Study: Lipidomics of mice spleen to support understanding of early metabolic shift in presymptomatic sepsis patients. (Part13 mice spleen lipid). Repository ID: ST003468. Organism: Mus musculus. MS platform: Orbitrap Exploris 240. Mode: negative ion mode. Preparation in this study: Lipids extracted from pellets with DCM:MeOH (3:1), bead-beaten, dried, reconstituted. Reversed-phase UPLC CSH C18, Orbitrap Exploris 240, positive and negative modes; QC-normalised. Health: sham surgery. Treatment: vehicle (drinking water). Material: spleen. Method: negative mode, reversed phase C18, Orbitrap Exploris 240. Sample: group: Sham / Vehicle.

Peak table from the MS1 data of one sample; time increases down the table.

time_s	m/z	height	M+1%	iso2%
483	1108.108	1.6e5	69	74
483	1080.113	1.5e5	93	-
483	310.870	1.2e5	-	-
483	1067.132	1.2e5	77	-
483	242.943	3.8e5	-	-
483	995.125	2.9e5	-	-
483	1064.231	2.9e5	-	-
483	985.213	2.0e5	86	64
483	299.044	1.9e5	-	-
483	1064.124	1.8e5	99	-
483	638.834	1.3e5	-	-
484	224.027	7.2e5	14	-
484	225.025	6.0e5	-	-
484	507.121	5.1e5	49	26
484	579.070	4.8e5	43	-
484	389.094	4.5e5	22	-
484	1093.104	4.2e5	-	-
484	997.122	3.7e5	-	-
484	298.047	3.4e5	-	-
484	1047.116	3.2e5	-	-
484	669.120	3.2e5	63	69
484	741.160	3.0e5	-	-
484	1064.224	2.7e5	-	-
484	1102.132	2.6e5	-	-
484	953.131	2.3e5	-	-
484	1067.067	2.3e5	-	-
484	1053.094	2.2e5	-	-
484	867.185	2.1e5	74	-
484	1072.064	2.1e5	-	-
484	1067.207	1.9e5	80	-
484	203.074	1.9e5	-	-
484	999.121	1.9e5	-	-
484	1091.179	1.8e5	-	-
484	201.071	1.8e5	-	-
484	822.481	1.5e5	-	-
484	1014.230	1.5e5	-	-
484	1118.136	1.3e5	87	-
484	1095.100	1.3e5	-	-
484	1038.203	1.2e5	-	-
484	1074.109	1.1e5	-	-
484	988.211	1.0e5	81	-
484	462.116	6.6e5	-	-
484	1070.062	4.0e5	-	-
484	1089.183	2.1e5	-	-
484	900.497	2.0e5	-	-
484	996.198	2.0e5	67	-
484	1034.158	1.7e5	93	-
484	1076.107	1.5e5	-	-
484	1012.230	1.4e5	-	-
484	1041.195	1.3e5	-	-
485	463.113	2.9e5	47	-
485	1005.153	2.4e5	72	-
485	1079.111	2.1e5	-	-
485	1057.098	1.9e5	-	-
485	421.226	1.3e5	-	-
486	887.565	7.0e5	-	-
486	1037.088	4.7e5	-	-
486	1063.229	3.1e5	-	-
486	1066.210	2.9e5	-	-
486	1039.130	2.6e5	-	-
486	962.468	2.6e5	59	-
486	895.484	2.5e5	-	-
486	1028.097	2.3e5	95	-
486	1077.108	2.1e5	-	-
486	581.068	1.7e5	-	-
486	1103.132	1.7e5	63	-
486	1085.129	1.7e5	-	-
486	834.519	1.3e5	-	-
486	378.918	1.2e5	-	-
486	901.501	1.5e5	-	-
486	862.490	1.2e5	-	-
487	966.103	1.9e5	-	-
487	1132.151	1.3e5	95	-
487	1049.162	1.2e5	-	-
487	1111.105	1.1e5	-	-
487	788.579	1.1e5	-	-
488	888.569	3.3e5	36	-
488	894.481	4.3e5	-	-
488	248.900	1.2e5	-	-
489	832.510	6.5e5	49	-
489	927.562	3.3e5	50	-
489	767.533	2.9e5	-	-
489	995.548	2.1e5	62	-
489	744.226	2.0e5	-	-
489	976.131	1.7e5	85	-
489	920.203	1.3e5	-	-
489	1075.106	1.2e5	-	-
489	967.102	1.2e5	-	-
489	803.196	1.1e5	77	-
490	865.592	6.1e5	57	17
490	968.095	1.8e5	-	-
490	959.060	1.8e5	-	-
490	796.597	4.3e5	-	-
490	653.087	3.6e5	52	42
490	937.104	3.1e5	38	-
490	960.053	2.8e5	-	-
490	861.183	2.7e5	57	49
490	860.185	2.6e5	-	-
490	744.052	2.1e5	-	-
490	933.578	1.7e5	-	-
490	811.127	1.5e5	-	-
490	877.158	1.3e5	-	-
490	921.083	1.2e5	-	-
490	839.185	1.1e5	-	-
490	920.083	1.1e5	-	-
490	814.593	1.0e5	-	-
490	994.172	9.9e4	-	-
491	863.599	3.6e5	28	-
491	984.088	2.0e5	-	-
491	982.088	1.7e5	95	-
491	672.100	1.4e5	-	-
492	853.579	2.4e5	-	-
492	930.111	2.0e5	94	-
492	800.612	1.6e5	-	-
492	671.099	1.6e5	-	-
492	970.083	1.3e5	-	-
492	969.088	1.3e5	-	-
492	859.185	3.7e5	-	-
492	958.058	2.1e5	-	-
492	961.055	1.9e5	79	-
492	736.549	1.5e5	-	-
492	918.205	1.4e5	-	-
492	744.069	1.3e5	-	-
492	912.453	1.1e5	-	-
493	862.597	6.1e5	-	-
493	522.083	3.9e5	-	-
493	892.171	3.7e5	-	-
493	787.575	1.7e5	-	-
493	919.208	1.3e5	-	-
493	958.533	1.2e5	-	-
494	844.472	2.2e5	-	-
494	897.565	1.6e5	-	-
494	782.494	3.4e5	36	-
495	521.083	7.4e5	-	-
495	811.569	4.8e5	27	-
495	879.194	3.7e5	88	77
495	791.551	1.5e5	-	-
496	523.080	2.7e5	-	-
496	1055.041	1.1e5	-	-
496	805.474	1.1e5	-	-
496	845.477	1.1e5	-	-
497	892.085	3.4e5	69	-
497	821.187	1.9e5	-	-
497	445.085	1.5e5	37	34
497	758.191	1.4e5	71	-
497	1146.097	1.1e5	88	-
497	616.224	1.1e5	-	-
497	757.191	1.7e5	-	-
497	831.486	1.6e5	-	-
497	908.487	1.4e5	35	-
497	830.474	1.3e5	-	-
497	866.460	1.2e5	52	-
497	877.121	1.0e5	-	-
497	1007.432	9.9e4	-	-
498	876.470	6.9e5	51	-
498	902.113	3.6e5	57	46
498	882.487	3.2e5	54	18
498	793.169	3.0e5	77	102
498	595.099	2.2e5	61	40
498	892.442	1.1e5	59	-
498	1494.030	1.1e5	72	-
499	944.457	3.7e5	55	18
499	894.083	2.9e5	58	50
499	820.187	2.4e5	-	-
499	1012.445	1.7e5	51	-
499	822.185	1.6e5	45	-
499	421.226	1.4e5	31	-
499	1074.415	1.1e5	62	-
499	934.432	1.1e5	54	-
499	1133.135	1.0e5	60	45
499	950.475	1.0e5	59	-
499	860.493	1.0e5	62	-
499	937.181	3.0e5	79	62
499	804.471	2.4e5	-	-
499	636.278	2.3e5	31	-
499	1006.428	1.7e5	-	-
499	1085.128	1.6e5	104	92
500	229.921	2.1e5	-	-
500	878.476	1.1e5	-	-
502	893.155	5.4e5	81	75
502	929.132	1.4e5	75	104
502	899.564	1.2e5	49	-
503	992.072	1.0e5	-	-
504	1007.150	1.4e5	80	-
505	219.845	7.9e5	-	-
506	817.157	1.8e5	72	70
506	871.570	1.1e5	47	-
507	221.842	5.4e5	-	-
507	836.542	4.0e5	50	16
507	257.819	2.2e5	-	-
507	776.521	1.9e5	57	13
507	896.497	1.0e5	38	-
508	840.575	3.2e5	54	17
508	834.526	1.2e5	54	-
509	790.537	4.2e5	54	16
509	808.510	1.6e5	-	-
509	223.840	9.9e4	-	-
509	870.483	1.0e5	56	-
510	207.837	4.5e5	-	-
510	774.534	3.4e5	24	-
